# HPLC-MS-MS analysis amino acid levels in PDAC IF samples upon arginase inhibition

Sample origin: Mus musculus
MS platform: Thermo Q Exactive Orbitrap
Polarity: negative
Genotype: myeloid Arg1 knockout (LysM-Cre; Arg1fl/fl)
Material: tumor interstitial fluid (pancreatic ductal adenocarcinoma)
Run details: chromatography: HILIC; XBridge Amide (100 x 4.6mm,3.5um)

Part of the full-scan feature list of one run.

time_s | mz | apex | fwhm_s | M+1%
185 | 143.0363 | 5.3e4 | 42 | -
185 | 195.9059 | 4.3e4 | 65 | -
185 | 138.0197 | 3.6e4 | 193 | -
185 | 97.0406 | 3.5e4 | 205 | -
187 | 165.0194 | 4.8e5 | 188 | -
187 | 173.0043 | 2.8e5 | 191 | -
187 | 130.9574 | 1.7e5 | 193 | -
187 | 243.0275 | 3.7e4 | 102 | -
187 | 141.0245 | 3.3e4 | 87 | -
187 | 112.8960 | 3.2e4 | 191 | -
188 | 241.0305 | 1.3e5 | 68 | -
188 | 61.0202 | 4.6e4 | 20 | -
188 | 277.0071 | 3.2e4 | 26 | -
188 | 391.9780 | 3.2e4 | 41 | -
192 | 489.2777 | 4.2e5 | 13 | 29
192 | 473.3093 | 6.7e4 | 16 | -
192 | 144.9648 | 4.8e4 | 11 | -
192 | 156.9845 | 4.4e4 | 28 | -
195 | 232.1707 | 2.8e4 | 16 | -
196 | 361.2024 | 2.2e5 | 11 | 21
196 | 298.9432 | 2.1e5 | 13 | -
196 | 91.0221 | 1.6e5 | 5 | -
196 | 457.2786 | 5.1e4 | 12 | -
196 | 461.2102 | 3.9e4 | 12 | -
196 | 445.2785 | 3.2e4 | 12 | -
196 | 279.1240 | 3.2e4 | 9 | -
196 | 474.3123 | 2.5e4 | 11 | -
198 | 473.2831 | 5.1e5 | 16 | 28
198 | 265.1082 | 2.4e5 | 12 | 16
198 | 347.1868 | 1.9e5 | 11 | 21
198 | 316.0178 | 1.1e5 | 11 | -
198 | 167.0715 | 9.6e4 | 14 | -
198 | 159.9394 | 7.0e4 | 44 | -
198 | 395.2629 | 5.8e4 | 9 | -
198 | 215.0150 | 5.6e4 | 14 | -
198 | 365.2370 | 3.3e4 | 8 | -
198 | 423.2941 | 3.3e4 | 9 | -
198 | 94.0298 | 3.1e4 | 208 | -
198 | 261.0576 | 3.0e4 | 8 | -
198 | 421.2782 | 2.6e4 | 9 | -
